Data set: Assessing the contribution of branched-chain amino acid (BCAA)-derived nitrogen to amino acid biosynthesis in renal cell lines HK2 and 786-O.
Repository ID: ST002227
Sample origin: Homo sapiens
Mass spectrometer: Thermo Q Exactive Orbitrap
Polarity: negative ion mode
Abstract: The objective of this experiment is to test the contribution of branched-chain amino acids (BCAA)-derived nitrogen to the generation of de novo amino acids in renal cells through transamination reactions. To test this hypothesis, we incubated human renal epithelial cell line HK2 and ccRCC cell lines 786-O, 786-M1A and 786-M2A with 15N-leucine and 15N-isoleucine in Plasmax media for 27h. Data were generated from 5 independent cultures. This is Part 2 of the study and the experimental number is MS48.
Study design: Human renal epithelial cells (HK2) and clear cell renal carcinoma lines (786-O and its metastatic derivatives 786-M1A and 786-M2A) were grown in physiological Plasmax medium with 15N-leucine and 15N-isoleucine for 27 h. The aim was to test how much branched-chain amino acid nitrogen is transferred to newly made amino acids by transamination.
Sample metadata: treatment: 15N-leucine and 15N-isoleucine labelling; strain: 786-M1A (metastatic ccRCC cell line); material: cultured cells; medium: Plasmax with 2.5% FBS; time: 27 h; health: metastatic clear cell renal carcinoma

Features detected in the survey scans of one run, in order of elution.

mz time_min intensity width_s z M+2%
350.893 17.73 2.2e5 12 - -
198.962 17.73 1.7e5 15 - -
342.882 17.73 1.4e5 13 - -
596.743 17.73 1.3e5 9 - -
144.954 17.73 5.8e4 14 - -
194.907 17.75 7.5e5 15 - -
488.781 17.75 7.2e5 12 - -
660.717 17.75 6.4e5 12 - -
187.934 17.75 5.8e5 15 - -
594.745 17.75 5.5e5 10 - -
286.916 17.75 5.1e5 15 - -
638.734 17.75 2.8e5 14 - -
184.946 17.75 2.4e5 9 - -
490.779 17.75 2.2e5 10 - -
413.833 17.75 2.2e5 9 - -
309.872 17.75 2.1e5 9 - -
700.709 17.75 2.0e5 9 - -
415.837 17.75 1.9e5 8 - -
288.874 17.75 1.9e5 11 - -
244.895 17.75 1.9e5 10 - -
504.755 17.75 1.8e5 9 - -
328.867 17.75 1.7e5 8 - -
610.719 17.75 1.6e5 6 - -
412.831 17.75 1.3e5 10 - -
93.018 17.75 1.1e5 8 - -
386.846 17.75 1.1e5 9 - -
594.769 17.75 6.9e4 8 - -
532.771 17.77 7.0e5 10 - -
388.851 17.77 6.2e5 13 - -
320.843 17.77 4.7e5 11 - -
202.939 17.77 4.5e5 19 - -
344.852 17.77 4.4e5 19 - -
426.807 17.77 3.5e5 10 - -
161.957 17.77 3.3e5 14 - -
238.897 17.77 3.3e5 11 - -
384.815 17.77 2.8e5 9 - -
290.893 17.77 2.7e5 15 - -
404.825 17.77 2.7e5 13 - -
556.751 17.77 2.7e5 8 - -
570.726 17.77 2.5e5 12 - -
534.769 17.77 2.1e5 10 - -
616.753 17.77 1.9e5 9 - -
548.744 17.77 1.8e5 10 - -
662.716 17.77 1.8e5 6 - -
269.879 17.77 1.6e5 8 - -
119.001 17.77 1.5e5 19 - -
299.881 17.77 1.4e5 13 - -
218.926 17.77 1.4e5 17 - -
282.887 17.80 4.7e5 14 - -
344.861 17.80 4.2e5 13 - -
141.973 17.80 3.4e5 21 - -
344.822 17.80 3.1e5 13 - -
464.762 17.80 3.0e5 11 - -
97.984 17.80 2.4e5 17 - -
676.690 17.80 2.3e5 8 - -
85.029 17.80 2.0e5 87 - -
488.807 17.80 2.0e5 10 - -
398.791 17.80 1.9e5 9 - -
100.964 17.80 1.6e5 15 - -
440.802 17.80 1.3e5 9 - -
300.871 17.80 1.3e5 6 - -
100.996 17.80 1.2e5 11 - -
134.973 17.80 1.2e5 21 - -
421.821 17.80 1.1e5 8 - -
284.885 17.80 1.1e5 4 - -
222.902 17.80 1.0e5 8 - -
224.921 17.80 1.0e5 15 - -
204.881 17.80 8.9e4 9 - -
276.853 17.82 9.0e5 13 - -
84.009 17.82 6.8e5 85 - -
244.930 17.82 5.1e5 17 - -
278.881 17.82 3.9e5 21 - -
154.915 17.82 3.8e5 15 - -
166.936 17.82 2.3e5 13 - -
180.957 17.82 1.8e5 55 - -
278.851 17.82 1.8e5 13 - -
240.889 17.82 1.8e5 14 - -
238.859 17.82 1.6e5 8 - -
232.924 17.82 1.6e5 22 - -
174.917 17.82 1.5e5 17 - -
379.833 17.82 1.4e5 9 - -
158.950 17.82 1.3e5 21 - -
196.905 17.82 1.1e5 6 - -
654.708 17.82 1.0e5 8 - -
322.841 17.82 9.6e4 11 - -
466.761 17.82 9.3e4 6 - -
510.788 17.82 9.1e4 9 - -
466.790 17.82 9.0e4 13 - -
94.993 17.84 8.4e5 18 - -
360.826 17.84 1.6e5 12 - -
485.797 17.84 1.1e5 12 - -
202.946 17.84 9.6e4 9 - -
346.852 17.84 9.2e4 10 - -
156.913 17.84 8.2e4 6 - -
236.860 17.86 6.5e5 14 - -
216.915 17.86 2.9e5 14 - -
200.903 17.86 1.9e5 13 - -
194.868 17.86 1.7e5 52 - -
358.799 17.86 1.7e5 7 - -
118.951 17.86 1.6e5 66 - -
201.945 17.86 1.6e5 13 - -
322.870 17.86 1.2e5 18 - -
320.834 17.86 7.7e4 13 - -
238.888 17.88 6.7e5 22 - -
260.905 17.88 2.0e5 14 - -
280.881 17.88 1.2e5 17 - -
254.862 17.88 1.1e5 9 - -
219.163 17.88 7.3e4 32 - -
125.097 17.88 6.5e4 10 - -
114.980 17.88 6.2e4 6 - -
177.931 17.88 6.1e4 10 - -
172.916 17.90 5.7e5 23 - -
200.957 17.90 2.2e5 58 - -
282.902 17.90 1.1e5 15 - -
93.019 17.90 9.2e4 8 - -
216.930 17.90 8.6e4 8 - -
160.935 17.90 7.9e4 47 - -
196.866 17.92 1.4e5 61 - -
117.954 17.95 8.7e4 15 - -
116.928 17.97 4.9e5 9 - -
118.918 17.97 6.6e4 57 - -
238.897 17.97 5.5e4 5 - -
125.899 17.99 1.5e5 15 - -
134.985 18.01 1.3e5 88 - -
114.936 18.03 6.1e4 32 - -
78.959 18.05 1.2e5 186 - -
205.935 18.05 5.7e4 18 - -
140.965 18.07 1.7e5 60 1 -
146.024 18.12 2.0e5 346 - -
100.996 18.12 1.1e5 15 - -
130.963 18.12 7.1e4 57 - -
125.900 18.14 2.3e5 25 - -
123.902 18.16 6.8e5 206 - -
367.881 18.16 9.3e4 36 - -
134.973 18.16 5.7e4 15 - -
136.962 18.18 1.1e5 64 - -
100.982 18.18 8.8e4 15 - -
311.891 18.18 7.8e4 71 - -
372.859 18.20 5.4e4 45 - -
129.092 18.22 5.0e5 45 - -
572.777 18.22 5.1e4 19 - -
125.900 18.24 2.1e5 9 - -
145.123 18.24 1.8e5 126 - -
347.885 18.26 1.1e5 31 - -
546.823 18.26 5.3e4 34 - -
505.987 18.26 4.8e4 48 - -
98.024 18.28 2.8e5 127 - -
458.827 18.28 5.0e4 40 - -
450.840 18.31 9.2e4 37 - -
417.855 18.31 7.5e4 42 - -
156.951 18.33 1.3e5 10 - -
670.755 18.33 5.0e4 22 - -
100.989 18.35 8.6e4 31 - -
425.842 18.35 5.1e4 29 - -
612.795 18.37 1.0e5 32 - -
100.982 18.37 7.8e4 14 - -
503.822 18.37 5.0e4 18 - -
344.876 18.39 9.6e4 52 - -
606.778 18.39 7.0e4 23 - -
125.900 18.41 2.1e5 14 - -
564.791 18.41 6.3e4 24 - -
397.858 18.43 9.1e4 42 - -
139.975 18.45 2.9e5 23 - -
120.972 18.45 2.5e5 47 - -
200.932 18.45 9.0e4 73 - -
100.996 18.45 5.7e4 5 - -
156.951 18.47 9.3e4 18 - -
364.872 18.50 9.0e4 55 - -
414.846 18.54 4.9e4 61 - -
157.123 18.56 8.9e5 24 - -
100.989 18.56 7.8e4 33 - -
76.970 18.60 1.8e5 50 - -
120.972 18.67 2.4e5 8 - -
516.787 18.67 5.1e4 28 - -
157.123 18.69 8.5e5 34 - -
291.894 18.69 9.3e4 74 - -
100.982 18.71 5.4e4 15 - -
101.981 18.73 2.5e5 107 - -
78.919 18.80 1.3e5 48 - -
129.092 18.82 4.4e5 6 - -
105.936 18.86 6.5e5 23 - -
447.832 18.86 5.1e4 41 - -
125.900 18.88 1.8e5 18 - -
306.076 18.88 5.2e4 112 - -
76.970 18.99 1.7e5 19 - -
129.092 19.01 4.8e5 9 - -
219.164 19.01 7.1e4 124 - -
96.977 19.05 2.0e5 265 - -
78.919 19.05 1.6e5 22 - -
122.967 19.07 4.0e5 53 - -
134.961 19.07 2.4e5 68 - -
125.900 19.07 1.8e5 10 - -
214.832 19.07 5.3e4 151 - -
129.092 19.10 4.6e5 8 - -
120.972 19.12 2.9e5 36 - -
500.813 19.14 7.6e4 116 - -
76.970 19.18 1.7e5 7 - -
146.965 19.23 6.3e5 57 - -
134.961 19.23 2.5e5 13 - -
157.123 19.27 8.7e5 6 - -
